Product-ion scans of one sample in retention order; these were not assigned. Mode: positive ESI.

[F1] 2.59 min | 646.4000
m/z  intensidade %
218.9838  62
332.9649  77
333.9651  32
334.9621  28
372.9444  100
373.9467  52
374.9444  61
428.9339  36
430.9347  28
470.9112  36

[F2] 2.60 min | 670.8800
m/z  intensidade %
508.8917  42
509.8955  50
510.8917  89
511.8949  47
526.9025  44
527.9052  60
528.9053  100
529.9037  50
606.8646  42
607.8662  39

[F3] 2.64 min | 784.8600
m/z  intensidade %
218.9847  25
258.9647  22
260.9608  21
332.9638  60
372.9445  100
373.9450  88
374.9434  89
428.9358  58
606.8610  24
607.8668  45

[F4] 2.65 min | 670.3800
m/z  intensidade %
508.8946  66
509.8964  63
510.8942  85
511.8952  51
526.9053  65
527.9055  85
528.9040  100
529.9052  59
606.8630  48
607.8645  48

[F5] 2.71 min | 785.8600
m/z  intensidade %
258.9643  49
372.9438  100
373.9464  80
374.9426  95
410.9236  38
428.9330  21
430.9332  24
528.9059  23
606.8660  51
607.8601  42

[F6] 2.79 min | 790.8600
m/z  intensidade %
90.9773  100
106.9510  7
126.8563  4
140.8576  4
204.9575  24
290.9431  16
343.0194  5

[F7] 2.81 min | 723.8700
m/z  intensidade %
57.0267  4
90.9773  100
92.1055  12
92.8806  5
120.0039  6
204.9571  17
273.3409  4
274.3296  4
290.9420  9

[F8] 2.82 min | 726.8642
m/z  intensidade %
90.9774  100
92.1057  10
120.0033  8
122.9250  16
135.9773  6
158.9642  22
204.9574  29
272.9457  17
367.2888  5
485.7971  5

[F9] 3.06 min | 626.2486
m/z  intensidade %
60.0816  5
127.0328  13
168.0437  4
168.0691  17
182.0598  6
186.1061  68
230.0959  100
231.0994  11
289.0318  3
319.2909  4

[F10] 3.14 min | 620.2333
m/z  intensidade %
60.0815  7
92.1053  8
127.0325  25
186.1063  79
196.0748  34
230.0960  100
231.0993  6
256.2822  3
320.7618  4
584.2305  4

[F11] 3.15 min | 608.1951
m/z  intensidade %
60.0817  3
141.0476  4
178.0346  3
186.1063  5
196.0753  32
201.0301  22
217.1182  3
218.0571  100
219.0579  3
230.0954  3

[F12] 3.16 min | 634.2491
m/z  intensidade %
58.0661  5
60.0817  30
141.0482  58
185.0381  10
196.0753  100
200.1219  67
244.1111  8
317.7433  4

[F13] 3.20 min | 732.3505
m/z  intensidade %
70.0661  11
92.1130  5
120.0810  4
167.0931  100
168.0962  5
187.1011  3
196.0757  15
252.1875  3
264.1449  3
296.3101  3

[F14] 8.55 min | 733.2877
m/z  intensidade %
70.0660  13
120.0813  4
138.0911  4
148.0758  4
167.0929  100
168.0951  11
189.1022  4
264.1472  4
330.1433  4
348.1560  18

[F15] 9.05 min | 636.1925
m/z  intensidade %
261.7807  7
301.0791  48
358.1025  100
359.1043  28
527.9711  8

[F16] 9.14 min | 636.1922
m/z  intensidade %
57.0415  3
70.0661  8
151.0386  4
251.1015  5
283.0721  4
301.0803  35
302.0831  4
326.2791  4
358.1011  100
359.1032  13

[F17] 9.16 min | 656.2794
m/z  intensidade %
92.1129  16
136.0617  12
161.1075  100
162.1154  65
163.1222  25
216.1258  13
350.1796  36
351.1872  13
410.1995  33
436.2182  12

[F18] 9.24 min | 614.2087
m/z  intensidade %
147.0442  100
148.0474  14
204.0653  21

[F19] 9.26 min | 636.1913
m/z  intensidade %
70.0660  5
183.1486  3
293.1239  3
301.0791  54
358.1011  100
359.1034  25
391.0856  4
546.2385  3
594.0522  3
599.9669  3

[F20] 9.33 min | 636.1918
m/z  intensidade %
70.0660  14
92.1127  8
112.0868  4
183.1496  6
251.1023  5
255.0724  5
293.1249  4
301.0799  56
358.1013  100
359.1048  18

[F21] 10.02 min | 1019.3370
m/z  intensidade %
147.0442  2
301.0791  7
340.0916  2
358.1012  100
359.1052  13
521.1642  22
522.1640  5
756.8480  2

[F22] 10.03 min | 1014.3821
m/z  intensidade %
92.1126  6
115.0504  3
136.0760  18
147.0443  100
148.0476  9
165.0545  8
182.0814  31
204.0660  26
239.1030  10
261.0864  6

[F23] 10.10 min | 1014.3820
m/z  intensidade %
92.1050  5
136.0759  21
147.0442  100
148.0479  8
165.0550  5
182.0815  29
193.0976  6
204.0659  21
239.1024  8
261.0876  6

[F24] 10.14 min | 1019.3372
m/z  intensidade %
92.1124  3
301.0794  9
340.0932  2
358.1013  100
359.1044  21
521.1652  21
522.1662  7

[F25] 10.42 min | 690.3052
m/z  intensidade %
119.0493  10
136.0759  33
147.0441  100
148.0475  9
165.0550  13
182.0815  32
183.1494  11
204.0655  18
293.1259  14
548.2303  9

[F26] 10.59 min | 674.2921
m/z  intensidade %
112.0871  6
119.0494  13
136.0757  29
147.0441  100
148.0473  7
165.0543  6
182.0819  28
183.1494  14
204.0663  11
293.1242  14

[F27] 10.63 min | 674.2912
m/z  intensidade %
136.0761  35
147.0441  100
148.0477  7
165.0546  17
182.0812  29
183.1493  5
204.0654  7
239.1013  10
251.1025  6
293.1247  7

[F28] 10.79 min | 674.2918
m/z  intensidade %
119.0494  10
136.0759  34
147.0442  100
148.0474  11
165.0546  15
182.0810  26
183.1490  15
204.0655  12
251.1027  9
293.1241  11

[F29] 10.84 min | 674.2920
m/z  intensidade %
136.0761  33
147.0441  100
148.0475  8
165.0545  13
182.0818  25
183.1494  4
204.0660  16
293.1236  10
514.2422  9
548.2302  9

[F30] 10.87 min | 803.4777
m/z  intensidade %
70.0660  10
112.0875  4
114.0554  2
159.0764  2
175.1188  11
201.0984  100
202.1020  8

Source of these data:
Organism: Theonella swinhoei
Instrument: Q Exactive
Preparation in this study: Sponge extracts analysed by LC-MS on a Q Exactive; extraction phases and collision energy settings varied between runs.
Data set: Theonella swinhoei (white chemotype)
